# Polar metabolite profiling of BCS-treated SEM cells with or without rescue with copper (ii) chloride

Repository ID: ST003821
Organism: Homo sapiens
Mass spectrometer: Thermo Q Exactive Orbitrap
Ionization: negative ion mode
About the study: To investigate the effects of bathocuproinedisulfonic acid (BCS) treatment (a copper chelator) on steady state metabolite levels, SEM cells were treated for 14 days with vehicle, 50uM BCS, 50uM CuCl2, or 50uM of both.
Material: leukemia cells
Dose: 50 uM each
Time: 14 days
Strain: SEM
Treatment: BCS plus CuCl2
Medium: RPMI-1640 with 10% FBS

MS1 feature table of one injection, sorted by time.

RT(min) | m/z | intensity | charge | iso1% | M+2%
18.54 | 826.734 | 4.7e5 | - | - | -
18.54 | 180.926 | 4.2e5 | - | - | -
18.54 | 696.776 | 4.1e5 | - | - | -
18.54 | 375.922 | 3.6e5 | - | - | -
18.54 | 944.027 | 3.5e5 | - | - | -
18.54 | 692.786 | 2.3e5 | - | - | -
18.54 | 198.984 | 2.2e5 | - | - | -
18.54 | 803.071 | 2.1e5 | - | - | -
18.54 | 154.994 | 2.1e5 | - | - | -
18.54 | 315.402 | 2.1e5 | - | - | -
18.54 | 100.219 | 1.9e5 | - | - | -
18.54 | 294.180 | 1.8e5 | - | - | -
18.54 | 374.888 | 1.5e5 | - | - | -
18.54 | 87.974 | 1.2e5 | - | - | -
18.56 | 362.891 | 5.4e5 | - | - | -
18.57 | 269.958 | 1.8e6 | - | - | -
18.57 | 310.935 | 1.6e6 | - | - | -
18.57 | 80.012 | 1.6e6 | - | - | -
18.57 | 441.864 | 1.4e6 | - | - | -
18.57 | 348.888 | 1.4e6 | - | - | -
18.57 | 908.711 | 1.4e6 | - | - | -
18.57 | 877.713 | 1.3e6 | - | - | -
18.57 | 203.987 | 1.2e6 | - | - | -
18.57 | 802.741 | 1.2e6 | - | - | -
18.57 | 758.759 | 1.1e6 | 1 | 25 | -
18.57 | 309.951 | 1.1e6 | 1 | 10 | -
18.57 | 343.897 | 9.7e5 | - | - | -
18.57 | 950.693 | 9.1e5 | - | - | -
18.57 | 256.927 | 8.7e5 | - | - | -
18.57 | 296.907 | 8.5e5 | - | - | -
18.57 | 482.871 | 7.6e5 | - | - | -
18.57 | 754.088 | 7.6e5 | - | - | -
18.57 | 442.865 | 7.5e5 | - | - | -
18.57 | 767.419 | 6.6e5 | - | - | -
18.57 | 970.689 | 6.2e5 | - | - | -
18.57 | 739.261 | 5.7e5 | - | - | -
18.57 | 176.976 | 5.5e5 | - | - | -
18.57 | 548.828 | 4.6e5 | - | - | -
18.57 | 314.918 | 4.5e5 | - | - | -
18.57 | 306.922 | 4.4e5 | - | - | -
18.57 | 91.639 | 4.3e5 | - | - | -
18.57 | 303.909 | 4.0e5 | - | - | -
18.57 | 878.215 | 3.8e5 | - | - | -
18.57 | 898.211 | 3.8e5 | - | - | -
18.57 | 653.797 | 3.6e5 | - | - | -
18.57 | 489.853 | 3.2e5 | - | - | -
18.57 | 932.698 | 2.5e5 | - | - | -
18.57 | 588.836 | 2.5e5 | - | - | -
18.57 | 226.018 | 2.3e5 | - | - | -
18.57 | 388.887 | 2.3e5 | - | - | -
18.57 | 590.815 | 2.2e5 | - | - | -
18.57 | 115.001 | 2.1e5 | - | - | -
18.57 | 400.657 | 1.9e5 | - | - | -
18.57 | 103.413 | 1.8e5 | - | - | -
18.57 | 85.752 | 1.8e5 | - | - | -
18.57 | 458.827 | 1.5e5 | - | - | -
18.57 | 661.450 | 1.1e5 | - | - | -
18.58 | 613.803 | 1.3e6 | - | - | -
18.58 | 580.313 | 3.7e5 | 2 | 115 | -
18.58 | 449.861 | 3.4e5 | - | - | -
18.58 | 228.908 | 2.3e5 | - | - | -
18.58 | 377.910 | 1.3e5 | - | - | -
18.58 | 400.938 | 1.2e5 | - | - | -
18.59 | 277.925 | 1.4e6 | - | - | -
18.59 | 897.709 | 1.2e6 | - | - | -
18.59 | 190.955 | 9.8e5 | - | - | -
18.59 | 228.920 | 8.5e5 | - | - | -
18.59 | 296.920 | 8.2e5 | - | - | -
18.59 | 295.405 | 6.8e5 | - | - | -
18.59 | 560.317 | 6.4e5 | - | - | -
18.59 | 772.250 | 5.7e5 | - | - | -
18.59 | 860.053 | 5.5e5 | - | - | -
18.59 | 966.017 | 4.2e5 | - | - | -
18.59 | 683.444 | 4.1e5 | - | - | -
18.59 | 931.194 | 4.0e5 | 2 | 154 | -
18.59 | 229.023 | 3.6e5 | - | - | -
18.59 | 522.863 | 3.5e5 | - | - | -
18.59 | 141.982 | 2.7e5 | - | - | -
18.59 | 384.876 | 2.6e5 | - | - | -
18.59 | 73.978 | 2.0e5 | - | - | -
18.59 | 439.863 | 1.8e5 | - | - | -
18.59 | 230.947 | 1.8e5 | - | - | -
18.59 | 655.292 | 1.6e5 | - | - | -
18.59 | 70.313 | 1.6e5 | - | - | -
18.59 | 601.806 | 1.5e5 | - | - | -
18.59 | 485.853 | 1.1e5 | - | - | -
18.61 | 416.899 | 1.2e6 | 1 | 10 | -
18.61 | 294.769 | 1.7e5 | - | - | -
18.61 | 690.278 | 1.1e5 | - | - | -
18.61 | 295.907 | 2.0e6 | - | - | -
18.61 | 402.872 | 1.4e6 | 1 | 6 | -
18.61 | 269.928 | 7.8e5 | - | - | -
18.61 | 237.932 | 7.6e5 | - | - | -
18.61 | 983.678 | 6.3e5 | - | - | -
18.61 | 792.746 | 4.4e5 | - | - | -
18.61 | 378.886 | 4.3e5 | - | - | -
18.61 | 334.880 | 3.9e5 | - | - | -
18.61 | 739.762 | 3.9e5 | - | - | -
18.61 | 408.884 | 3.9e5 | - | - | -
18.61 | 825.063 | 3.5e5 | - | - | -
18.61 | 386.881 | 3.2e5 | - | - | -
18.61 | 228.917 | 3.2e5 | - | - | -
18.61 | 673.800 | 2.9e5 | - | - | -
18.61 | 389.877 | 2.7e5 | - | - | -
18.61 | 387.879 | 2.7e5 | - | - | -
18.61 | 123.004 | 1.8e5 | - | - | -
18.61 | 189.009 | 1.5e5 | - | - | -
18.61 | 150.962 | 1.3e5 | - | - | -
18.61 | 419.867 | 1.2e5 | - | - | -
18.61 | 646.789 | 1.1e5 | - | - | -
18.63 | 648.121 | 1.4e5 | - | - | -
18.64 | 162.954 | 7.3e5 | - | - | -
18.64 | 162.905 | 4.1e5 | - | - | -
18.64 | 228.841 | 3.6e5 | - | - | -
18.64 | 333.899 | 3.3e5 | - | - | -
18.64 | 71.011 | 3.1e5 | - | - | -
18.64 | 99.006 | 2.4e5 | - | - | -
18.64 | 168.973 | 2.3e5 | - | - | -
18.64 | 243.979 | 1.5e5 | - | - | -
18.64 | 434.856 | 1.3e5 | - | - | -
18.64 | 540.820 | 1.2e5 | - | - | -
18.64 | 271.945 | 1.2e5 | - | - | -
18.64 | 122.931 | 1.2e5 | - | - | -
18.64 | 697.109 | 1.1e5 | - | - | -
18.66 | 145.983 | 4.3e5 | - | - | -
18.66 | 438.865 | 2.2e5 | - | - | -
18.66 | 331.894 | 1.4e5 | - | - | -
18.66 | 454.851 | 1.3e5 | - | - | -
18.69 | 246.930 | 1.2e5 | - | - | -
18.71 | 164.978 | 2.7e5 | - | - | -
18.71 | 162.970 | 2.4e5 | - | - | -
18.71 | 228.947 | 2.1e5 | - | - | -
18.71 | 412.886 | 1.9e5 | - | - | -
18.71 | 356.885 | 1.4e5 | - | - | -
18.71 | 122.931 | 1.1e5 | - | - | -
18.74 | 373.885 | 1.3e5 | - | - | -
18.76 | 162.953 | 5.2e5 | - | - | -
18.76 | 242.947 | 1.1e5 | - | - | -
18.78 | 228.837 | 1.8e5 | - | - | -
18.78 | 790.077 | 1.5e5 | - | - | -
18.78 | 803.072 | 1.3e5 | - | - | -
18.81 | 200.957 | 2.9e5 | - | - | -
18.83 | 75.009 | 1.8e6 | - | - | -
18.83 | 180.958 | 1.3e5 | - | - | -
18.86 | 825.064 | 1.7e5 | - | - | -
18.86 | 865.378 | 1.4e5 | - | - | -
18.86 | 830.053 | 1.2e5 | - | - | -
18.88 | 779.735 | 2.4e5 | 1 | 29 | -
18.88 | 759.412 | 1.5e5 | - | - | -
18.90 | 693.766 | 2.7e5 | 1 | 17 | -
18.91 | 726.751 | 2.5e5 | - | - | -
18.91 | 673.770 | 2.5e5 | 1 | 19 | -
18.91 | 640.782 | 2.3e5 | 1 | 17 | -
18.91 | 799.730 | 2.0e5 | - | - | -
18.91 | 746.747 | 2.0e5 | - | - | -
18.91 | 832.716 | 1.6e5 | - | - | -
18.91 | 587.798 | 1.4e5 | - | - | -
18.93 | 408.855 | 4.1e5 | 1 | 15 | -
18.93 | 355.873 | 3.0e5 | 1 | 10 | -
18.93 | 620.786 | 2.4e5 | 1 | 17 | -
18.93 | 628.773 | 3.4e5 | 1 | 13 | 8
18.93 | 840.706 | 2.8e5 | - | - | -
18.93 | 734.738 | 2.7e5 | - | - | -
18.93 | 375.869 | 2.7e5 | 1 | 15 | -
18.93 | 562.800 | 2.1e5 | 1 | 9 | -
18.93 | 946.671 | 1.9e5 | - | - | -
18.93 | 134.986 | 1.7e5 | - | - | -
18.93 | 681.757 | 1.6e5 | - | - | -
18.93 | 567.802 | 1.4e5 | 1 | 17 | -
18.93 | 807.718 | 1.1e5 | - | - | -
18.95 | 522.806 | 3.6e5 | - | - | -
18.95 | 648.769 | 1.2e5 | 1 | 25 | -
18.96 | 416.842 | 1.1e6 | 1 | 5 | 6
18.96 | 456.834 | 4.9e5 | 1 | 4 | 8
18.96 | 856.680 | 1.6e5 | - | - | -
18.96 | 603.772 | 1.1e5 | - | - | -
18.96 | 636.761 | 1.1e5 | - | - | -
18.98 | 310.878 | 1.4e6 | 1 | 4 | 7
18.98 | 350.870 | 1.1e6 | 1 | 4 | -
18.98 | 363.860 | 1.3e5 | 1 | 20 | -
18.98 | 578.774 | 1.2e5 | - | - | -
18.98 | 424.829 | 2.3e5 | 1 | 24 | -
18.98 | 644.747 | 2.2e5 | 1 | 20 | -
18.98 | 222.924 | 1.4e5 | - | - | -
19.00 | 432.816 | 6.2e5 | 1 | 8 | 12
19.00 | 472.808 | 3.1e5 | - | - | -
19.00 | 538.779 | 2.2e5 | - | - | -
19.01 | 178.934 | 1.4e6 | - | - | -
19.01 | 94.993 | 6.6e5 | - | - | -
19.01 | 118.958 | 3.8e5 | - | - | -
19.01 | 554.756 | 2.0e5 | - | - | -
19.01 | 660.721 | 1.6e5 | - | - | -
19.01 | 440.803 | 1.3e5 | 1 | 24 | -
19.01 | 180.932 | 1.2e5 | - | - | -
19.01 | 288.896 | 1.1e5 | - | - | -
19.03 | 326.852 | 1.0e6 | 1 | 4 | 13
19.03 | 366.844 | 6.5e5 | 1 | 4 | 15
19.03 | 488.782 | 2.5e5 | - | - | -
19.03 | 676.697 | 1.1e5 | - | - | -
19.04 | 95.986 | 1.3e6 | - | - | -
